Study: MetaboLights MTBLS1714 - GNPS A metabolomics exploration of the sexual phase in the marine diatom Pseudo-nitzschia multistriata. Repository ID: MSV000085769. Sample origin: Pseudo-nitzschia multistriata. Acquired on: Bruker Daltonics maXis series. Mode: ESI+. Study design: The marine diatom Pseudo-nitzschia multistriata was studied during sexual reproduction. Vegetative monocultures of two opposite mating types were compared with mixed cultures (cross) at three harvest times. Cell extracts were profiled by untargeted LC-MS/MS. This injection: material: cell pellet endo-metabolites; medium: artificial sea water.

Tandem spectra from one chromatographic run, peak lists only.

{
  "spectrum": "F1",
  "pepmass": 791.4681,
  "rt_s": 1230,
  "masses": [489.244,791.470],
  "heights": [5,100]
}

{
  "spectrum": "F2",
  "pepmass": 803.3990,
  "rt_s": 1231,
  "masses": [184.074,198.965,329.029,555.220,575.191,803.398],
  "heights": [9,2,4,3,3,100]
}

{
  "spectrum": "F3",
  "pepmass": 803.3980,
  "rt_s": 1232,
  "masses": [184.073,270.987,286.981,329.028,555.220,575.190,803.399],
  "heights": [7,3,2,4,3,4,100]
}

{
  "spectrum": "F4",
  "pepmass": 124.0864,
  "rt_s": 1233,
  "masses": [77.039,83.061,106.065,122.096,124.087],
  "heights": [3,4,3,33,100]
}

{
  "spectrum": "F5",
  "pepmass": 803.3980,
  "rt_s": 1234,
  "masses": [184.074,198.965,270.987,329.027,555.220,575.190,803.398],
  "heights": [4,2,4,4,3,3,100]
}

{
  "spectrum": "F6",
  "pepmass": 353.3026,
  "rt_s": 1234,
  "masses": [61.010,353.303],
  "heights": [3,100]
}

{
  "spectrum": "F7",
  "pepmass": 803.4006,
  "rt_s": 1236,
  "masses": [184.074,270.985,329.027,555.222,575.188,803.399],
  "heights": [8,4,3,3,4,100]
}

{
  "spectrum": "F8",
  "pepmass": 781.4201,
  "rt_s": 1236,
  "masses": [325.235,345.206,551.250,555.402,556.405,557.408,571.220,781.416],
  "heights": [8,7,9,100,32,6,4,14]
}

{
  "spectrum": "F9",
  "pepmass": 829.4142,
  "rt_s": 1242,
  "masses": [226.951,829.413],
  "heights": [5,100]
}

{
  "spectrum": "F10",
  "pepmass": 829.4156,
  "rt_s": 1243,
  "masses": [829.413],
  "heights": [100]
}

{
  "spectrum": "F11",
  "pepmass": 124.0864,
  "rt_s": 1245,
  "masses": [79.055,83.061,106.065,122.097,124.087],
  "heights": [2,5,3,26,100]
}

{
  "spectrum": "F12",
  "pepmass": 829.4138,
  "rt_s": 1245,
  "masses": [829.414],
  "heights": [100]
}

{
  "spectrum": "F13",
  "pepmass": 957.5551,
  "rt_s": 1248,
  "masses": [957.554],
  "heights": [100]
}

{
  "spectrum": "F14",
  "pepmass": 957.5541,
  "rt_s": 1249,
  "masses": [97.028,243.085,655.332,957.555],
  "heights": [3,1,2,100]
}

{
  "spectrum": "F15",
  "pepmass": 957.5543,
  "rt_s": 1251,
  "masses": [73.028,81.069,85.029,97.028,101.023,655.329,957.554],
  "heights": [1,1,2,2,1,4,100]
}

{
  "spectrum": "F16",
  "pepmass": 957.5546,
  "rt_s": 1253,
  "masses": [85.029,97.029,226.951,655.329,957.553],
  "heights": [3,2,2,2,100]
}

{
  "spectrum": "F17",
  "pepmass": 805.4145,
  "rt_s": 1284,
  "masses": [329.029,805.415],
  "heights": [5,100]
}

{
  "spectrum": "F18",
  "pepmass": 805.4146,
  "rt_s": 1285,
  "masses": [184.074,226.952,329.028,555.221,577.207,805.415],
  "heights": [3,4,6,3,3,100]
}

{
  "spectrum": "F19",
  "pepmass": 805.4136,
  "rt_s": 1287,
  "masses": [226.952,270.988,329.027,555.218,577.203,805.414],
  "heights": [3,2,5,2,3,100]
}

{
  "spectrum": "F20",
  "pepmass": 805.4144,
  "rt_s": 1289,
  "masses": [226.951,329.029,555.223,577.205,805.413],
  "heights": [2,4,2,3,100]
}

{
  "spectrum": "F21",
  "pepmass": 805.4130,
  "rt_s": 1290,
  "masses": [226.952,329.027,577.207,805.414],
  "heights": [3,3,3,100]
}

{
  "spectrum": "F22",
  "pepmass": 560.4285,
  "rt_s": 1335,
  "masses": [320.219,560.429],
  "heights": [4,100]
}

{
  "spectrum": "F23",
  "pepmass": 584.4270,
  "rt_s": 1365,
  "masses": [242.925,342.201,584.427],
  "heights": [3,11,100]
}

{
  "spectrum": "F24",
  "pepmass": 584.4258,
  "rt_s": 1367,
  "masses": [342.202,584.427],
  "heights": [12,100]
}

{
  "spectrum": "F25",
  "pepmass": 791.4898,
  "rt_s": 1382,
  "masses": [723.501,724.505,725.507,745.483],
  "heights": [100,45,13,3]
}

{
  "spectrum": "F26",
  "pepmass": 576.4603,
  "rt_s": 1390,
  "masses": [334.236,576.460],
  "heights": [4,100]
}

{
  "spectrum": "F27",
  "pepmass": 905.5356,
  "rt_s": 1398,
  "masses": [90.977,158.965,226.952,362.926,430.913,458.209,459.217,460.225,465.147,479.162,480.166,493.179,494.185,495.191,496.187,539.184,567.214,568.218,569.212,626.228,627.237,628.239,629.235,630.236,905.533],
  "heights": [13,7,15,13,18,5,13,6,7,15,8,17,17,13,6,7,18,10,6,9,100,32,30,7,28]
}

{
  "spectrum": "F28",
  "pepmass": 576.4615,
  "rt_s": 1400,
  "masses": [334.236,576.460],
  "heights": [4,100]
}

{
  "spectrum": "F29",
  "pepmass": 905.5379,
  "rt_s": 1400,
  "masses": [90.977,158.965,226.952,362.926,430.913,458.209,459.216,460.221,467.199,479.162,480.170,481.176,493.178,494.187,495.192,496.188,497.194,507.193,567.215,568.219,569.211,626.229,627.237,628.239,629.234,630.237,905.532],
  "heights": [19,6,15,11,18,6,10,5,5,18,8,8,21,23,9,7,6,5,20,7,9,12,100,35,37,8,25]
}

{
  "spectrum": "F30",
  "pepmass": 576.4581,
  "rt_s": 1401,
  "masses": [575.411,576.414,576.460],
  "heights": [17,5,100]
}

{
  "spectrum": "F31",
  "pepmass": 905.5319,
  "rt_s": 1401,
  "masses": [90.977,158.964,226.951,362.927,430.913,443.185,458.208,459.218,460.221,465.147,467.199,479.163,480.169,481.162,493.178,494.186,495.192,496.190,539.187,567.215,568.218,569.212,626.229,627.236,628.239,629.235,630.237,905.534],
  "heights": [16,6,14,15,15,5,5,14,10,5,5,19,9,7,15,27,20,7,7,22,10,6,15,100,39,29,8,26]
}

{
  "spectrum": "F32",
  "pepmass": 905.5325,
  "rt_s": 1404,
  "masses": [90.977,158.965,226.952,362.926,430.914,431.222,459.218,460.224,465.147,479.164,480.169,481.171,493.179,494.187,495.192,496.189,497.190,507.195,539.182,567.216,568.219,569.215,626.229,627.237,628.240,629.236,630.238,905.535],
  "heights": [11,5,9,13,11,5,16,5,5,18,9,6,15,20,16,8,5,4,6,17,6,5,10,100,42,36,8,21]
}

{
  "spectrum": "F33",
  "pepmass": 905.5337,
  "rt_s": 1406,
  "masses": [90.976,226.952,362.926,430.914,431.220,458.209,459.217,460.223,465.147,467.199,479.163,480.168,481.162,493.178,494.185,495.191,496.186,507.193,539.184,567.215,568.219,569.214,626.229,627.236,628.239,629.234,630.238,905.534],
  "heights": [11,9,9,8,4,5,13,7,6,5,19,11,6,18,24,19,7,5,7,20,8,6,9,100,41,32,9,18]
}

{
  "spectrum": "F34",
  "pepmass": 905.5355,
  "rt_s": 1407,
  "masses": [90.977,226.952,362.925,430.913,458.208,459.217,460.222,465.147,467.200,479.162,480.168,481.163,481.176,493.178,494.185,495.191,496.188,497.192,539.182,567.215,568.219,569.213,626.228,627.236,628.239,629.234,630.238,905.533],
  "heights": [8,10,7,7,5,16,7,4,5,18,10,5,5,20,22,16,7,4,7,21,6,7,12,100,40,33,9,20]
}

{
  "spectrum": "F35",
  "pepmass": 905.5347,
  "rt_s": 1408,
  "masses": [90.977,226.951,362.927,430.914,431.223,458.208,459.217,460.223,465.148,467.199,479.163,480.168,481.166,493.178,494.185,495.190,496.186,497.189,539.184,567.215,568.218,569.212,626.228,627.236,628.239,629.234,630.237,905.533],
  "heights": [5,7,9,6,3,3,13,8,4,6,17,6,6,14,18,13,7,4,6,19,7,6,10,100,40,34,10,22]
}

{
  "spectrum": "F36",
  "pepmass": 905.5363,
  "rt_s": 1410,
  "masses": [90.976,226.952,362.928,430.913,458.209,459.217,460.223,465.147,467.198,479.163,480.169,481.173,482.169,493.178,494.185,495.191,496.191,497.191,539.183,567.215,568.218,569.213,626.229,627.236,628.239,629.235,630.238,905.533],
  "heights": [6,5,6,7,4,10,7,3,4,15,9,6,3,15,21,14,6,4,6,16,7,6,10,100,40,31,11,19]
}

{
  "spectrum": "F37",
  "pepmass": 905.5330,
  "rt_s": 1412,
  "masses": [90.977,226.952,362.927,430.914,459.218,460.224,465.147,467.198,479.163,480.169,481.176,493.179,494.186,495.191,496.186,497.192,507.196,539.183,541.184,567.216,568.219,569.214,626.229,627.237,628.240,629.235,630.237,905.533],
  "heights": [6,6,6,7,11,5,6,5,15,8,6,16,19,13,6,3,4,8,3,19,6,6,9,100,38,34,8,20]
}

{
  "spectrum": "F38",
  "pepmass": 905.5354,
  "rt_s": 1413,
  "masses": [90.977,226.952,362.926,430.915,431.223,458.210,459.218,460.224,467.200,479.163,480.169,481.173,493.179,494.186,495.192,496.191,497.193,507.194,539.184,567.216,568.220,569.214,626.229,627.237,628.239,629.235,630.238,905.534],
  "heights": [5,5,4,6,4,3,12,6,4,16,7,6,19,25,13,7,3,5,6,17,6,5,9,100,42,36,10,18]
}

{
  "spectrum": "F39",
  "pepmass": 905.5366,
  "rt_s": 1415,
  "masses": [90.977,226.952,362.926,430.914,431.222,459.218,460.224,465.146,467.199,479.163,480.168,481.176,493.179,494.185,495.192,496.191,497.189,507.195,539.185,567.216,568.219,569.213,626.228,627.237,628.240,629.236,630.238,905.535],
  "heights": [4,5,4,4,3,12,7,4,4,14,8,6,16,19,12,6,4,5,5,17,8,6,10,100,36,32,8,17]
}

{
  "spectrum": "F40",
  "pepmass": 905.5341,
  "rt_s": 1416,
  "masses": [90.977,226.953,362.927,430.913,431.223,459.219,460.224,465.149,467.200,479.163,480.169,481.164,493.180,494.187,495.190,496.186,497.190,507.195,539.184,567.216,568.219,569.215,626.229,627.237,628.240,629.236,630.238,905.535],
  "heights": [5,3,4,5,3,14,6,4,5,16,9,5,16,19,12,6,4,4,7,17,7,5,9,100,38,33,9,19]
}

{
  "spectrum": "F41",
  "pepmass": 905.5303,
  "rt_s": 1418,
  "masses": [90.977,362.928,430.915,431.222,458.210,459.217,460.223,465.147,467.199,479.163,480.168,481.166,493.178,494.185,495.191,496.186,497.190,507.194,539.184,567.215,568.219,569.214,626.229,627.237,628.240,629.236,630.238,905.535],
  "heights": [3,4,4,4,4,14,7,4,5,19,9,6,17,23,16,8,4,5,6,18,6,6,10,100,42,36,11,19]
}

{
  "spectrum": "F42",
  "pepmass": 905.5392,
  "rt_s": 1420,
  "masses": [90.977,430.914,444.192,445.202,458.209,459.217,460.224,465.148,467.200,479.163,480.168,481.171,493.179,494.186,495.191,496.186,497.190,507.193,539.183,567.216,568.219,569.214,626.228,627.237,628.239,629.235,630.238,905.535],
  "heights": [4,5,4,4,6,16,8,5,6,22,10,7,22,30,17,8,4,5,7,19,8,7,11,100,39,34,9,17]
}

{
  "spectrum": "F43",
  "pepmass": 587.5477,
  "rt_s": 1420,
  "masses": [348.249,587.548],
  "heights": [9,100]
}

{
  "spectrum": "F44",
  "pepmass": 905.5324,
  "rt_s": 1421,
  "masses": [362.926,430.913,431.223,443.185,458.209,459.218,460.222,465.148,467.200,479.163,480.167,481.170,493.179,494.185,495.191,496.186,497.192,507.195,539.183,567.215,568.217,569.213,626.229,627.236,628.239,629.235,630.237,905.532],
  "heights": [4,3,3,4,4,16,8,5,6,18,11,6,20,23,15,9,4,5,7,21,7,6,9,100,41,36,9,19]
}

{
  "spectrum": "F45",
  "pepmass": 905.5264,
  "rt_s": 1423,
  "masses": [90.977,362.926,431.222,443.186,458.210,459.217,460.224,465.146,467.198,479.163,480.168,481.177,493.179,494.185,495.190,496.186,497.189,507.194,539.184,567.216,568.218,569.213,626.228,627.236,628.239,629.235,630.238,905.533],
  "heights": [3,3,4,3,3,14,8,4,4,18,8,6,19,22,15,7,5,5,6,19,6,5,11,100,36,33,9,19]
}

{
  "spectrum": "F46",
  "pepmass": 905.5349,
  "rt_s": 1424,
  "masses": [90.977,226.951,362.925,445.202,458.209,459.217,460.223,465.148,467.199,479.163,480.169,481.163,493.179,494.186,495.191,496.185,497.191,507.195,539.184,567.216,568.218,569.213,626.228,627.237,628.239,629.236,630.238,905.534],
  "heights": [3,3,4,3,5,15,10,5,5,18,11,7,20,24,17,8,5,4,8,21,6,7,10,100,43,34,9,20]
}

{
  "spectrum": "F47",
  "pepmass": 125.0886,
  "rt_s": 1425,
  "masses": [64.927,82.065,83.061,123.092,125.090],
  "heights": [36,6,20,100,26]
}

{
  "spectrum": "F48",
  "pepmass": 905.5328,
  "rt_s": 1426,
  "masses": [90.977,226.952,443.186,444.192,459.217,460.223,465.147,467.200,479.163,480.167,481.169,482.167,493.178,494.185,495.191,496.187,497.190,507.194,539.184,567.215,568.219,569.213,626.229,627.237,628.239,629.236,630.237,905.533],
  "heights": [3,3,3,3,15,8,5,4,17,9,6,3,16,21,16,7,4,5,5,20,8,5,11,100,39,33,9,20]
}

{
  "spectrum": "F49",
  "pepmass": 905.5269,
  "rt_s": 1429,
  "masses": [362.928,430.914,431.223,443.187,458.210,459.218,460.223,465.147,467.199,479.164,480.169,481.173,493.180,494.186,495.192,496.188,497.192,507.195,539.185,567.216,568.219,569.214,626.229,627.237,628.240,629.237,630.239,905.535],
  "heights": [3,3,3,3,3,13,6,5,5,17,9,6,19,18,16,7,4,4,7,18,7,6,11,100,40,35,10,19]
}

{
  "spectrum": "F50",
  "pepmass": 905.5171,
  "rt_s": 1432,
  "masses": [90.977,362.926,430.913,431.223,443.187,459.217,460.224,465.147,467.199,479.163,480.169,481.175,493.179,494.186,495.191,496.184,497.191,507.195,539.185,540.187,567.216,568.219,569.214,626.229,627.237,628.240,629.235,630.238],
  "heights": [4,3,4,3,4,15,6,4,4,18,8,6,21,22,15,8,3,5,6,3,18,7,8,10,100,40,33,11]
}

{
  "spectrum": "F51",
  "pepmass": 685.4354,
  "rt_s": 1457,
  "masses": [685.436],
  "heights": [100]
}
